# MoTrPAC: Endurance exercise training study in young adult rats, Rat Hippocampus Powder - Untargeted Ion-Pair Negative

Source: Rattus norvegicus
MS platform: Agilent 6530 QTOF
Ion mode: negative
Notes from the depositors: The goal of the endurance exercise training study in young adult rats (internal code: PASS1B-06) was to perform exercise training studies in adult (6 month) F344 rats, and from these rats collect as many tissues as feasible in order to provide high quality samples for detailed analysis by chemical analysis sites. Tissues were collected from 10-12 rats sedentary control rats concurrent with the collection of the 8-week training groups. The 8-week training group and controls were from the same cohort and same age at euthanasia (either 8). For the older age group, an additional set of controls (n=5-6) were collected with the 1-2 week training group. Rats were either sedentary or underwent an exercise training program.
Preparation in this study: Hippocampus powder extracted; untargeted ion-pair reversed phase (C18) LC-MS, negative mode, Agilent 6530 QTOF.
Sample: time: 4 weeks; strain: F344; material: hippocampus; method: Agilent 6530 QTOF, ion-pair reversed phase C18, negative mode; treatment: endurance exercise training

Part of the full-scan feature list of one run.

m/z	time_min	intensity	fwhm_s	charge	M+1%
989.024	14.22	1.2e3	15	1	92
979.002	14.22	9.8e2	8	-	-
930.994	14.22	9.5e2	6	-	-
972.039	14.23	1.4e3	9	-	-
1060.047	14.23	1.3e3	18	-	-
956.046	14.23	1.0e3	15	-	-
1038.010	14.25	2.3e3	6	1	75
1175.020	14.25	2.0e3	28	-	-
1117.017	14.25	2.0e3	25	-	-
1161.021	14.25	1.9e3	22	-	-
1109.016	14.25	1.9e3	11	-	-
1129.015	14.25	1.9e3	24	-	-
1078.038	14.25	1.8e3	19	-	-
1197.018	14.25	1.7e3	28	-	-
1141.010	14.25	1.7e3	10	-	-
1158.041	14.25	1.7e3	13	-	-
1076.030	14.25	1.6e3	17	-	-
1053.016	14.25	1.6e3	21	-	-
1070.034	14.25	1.6e3	10	-	-
977.002	14.25	1.4e3	9	-	-
1035.013	14.25	1.3e3	14	-	-
1027.012	14.25	1.3e3	23	-	-
824.353	14.25	1.3e3	7	-	-
1026.085	14.25	1.2e3	8	-	-
968.023	14.25	1.1e3	18	-	-
969.017	14.25	1.0e3	6	-	-
935.002	14.25	9.6e2	17	-	-
543.305	14.25	8.9e2	5	-	-
571.839	14.27	2.9e3	27	-	-
739.377	14.27	2.6e3	6	-	-
1092.039	14.27	2.3e3	9	-	-
486.863	14.27	2.2e3	16	-	-
1185.020	14.27	2.1e3	23	-	-
1168.038	14.27	2.0e3	14	-	-
1169.015	14.27	1.9e3	8	-	-
1073.016	14.27	1.9e3	16	-	-
1166.035	14.27	1.7e3	8	-	-
1062.030	14.27	1.7e3	9	-	-
1068.024	14.27	1.7e3	7	-	-
1059.012	14.27	1.6e3	8	-	-
494.275	14.27	1.6e3	10	-	-
1184.034	14.27	1.6e3	7	-	-
1063.018	14.27	1.6e3	10	-	-
1050.026	14.27	1.5e3	11	-	-
1026.031	14.27	1.5e3	11	-	-
1198.054	14.27	1.5e3	19	-	-
771.167	14.27	1.5e3	9	-	-
498.285	14.27	1.5e3	18	-	-
471.993	14.27	1.5e3	30	-	-
603.355	14.27	1.5e3	4	-	-
1047.019	14.27	1.4e3	11	-	-
1029.013	14.27	1.4e3	8	-	-
1046.022	14.27	1.4e3	9	-	-
970.028	14.27	1.3e3	15	-	-
717.397	14.27	1.3e3	7	-	-
993.004	14.27	1.3e3	29	-	-
960.022	14.27	1.3e3	10	-	-
1001.005	14.27	1.2e3	11	-	-
1009.008	14.27	1.2e3	23	-	-
1000.033	14.27	1.2e3	9	-	-
1019.013	14.27	1.1e3	13	-	-
967.010	14.27	1.1e3	13	-	-
934.016	14.27	1.0e3	13	-	-
640.386	14.27	1.0e3	6	-	-
902.010	14.27	1.0e3	8	-	-
474.966	14.27	1.0e3	8	-	-
783.064	14.27	9.3e2	6	-	-
905.004	14.27	9.3e2	7	-	-
401.888	14.28	2.5e3	17	-	-
496.298	14.28	2.5e3	8	-	-
1085.014	14.28	2.3e3	23	-	-
1196.043	14.28	2.3e3	12	-	-
1124.026	14.28	2.0e3	24	-	-
1189.018	14.28	1.9e3	19	-	-
1151.026	14.28	1.8e3	23	-	-
1148.032	14.28	1.8e3	11	1	99
1195.023	14.28	1.8e3	23	-	-
953.014	14.28	1.7e3	24	-	-
1064.026	14.28	1.7e3	8	-	-
1095.016	14.28	1.6e3	17	-	-
1051.006	14.28	1.6e3	20	-	-
391.278	14.28	1.5e3	15	-	-
1005.011	14.28	1.5e3	9	-	-
994.013	14.28	1.5e3	33	-	-
1017.004	14.28	1.4e3	17	-	-
516.240	14.28	1.4e3	11	-	-
918.997	14.28	1.3e3	13	-	-
910.985	14.28	1.2e3	10	-	-
1124.169	14.28	1.2e3	7	-	-
599.336	14.28	1.2e3	5	-	-
988.033	14.28	1.1e3	9	-	-
974.022	14.28	1.1e3	10	-	-
686.190	14.28	1.1e3	6	-	-
941.112	14.28	9.3e2	7	-	-
826.764	14.30	3.8e3	21	-	-
1125.016	14.30	2.1e3	23	-	-
1131.019	14.30	1.9e3	21	1	92
1191.023	14.30	1.9e3	30	-	-
1198.030	14.30	1.8e3	23	-	-
1115.015	14.30	1.8e3	30	-	-
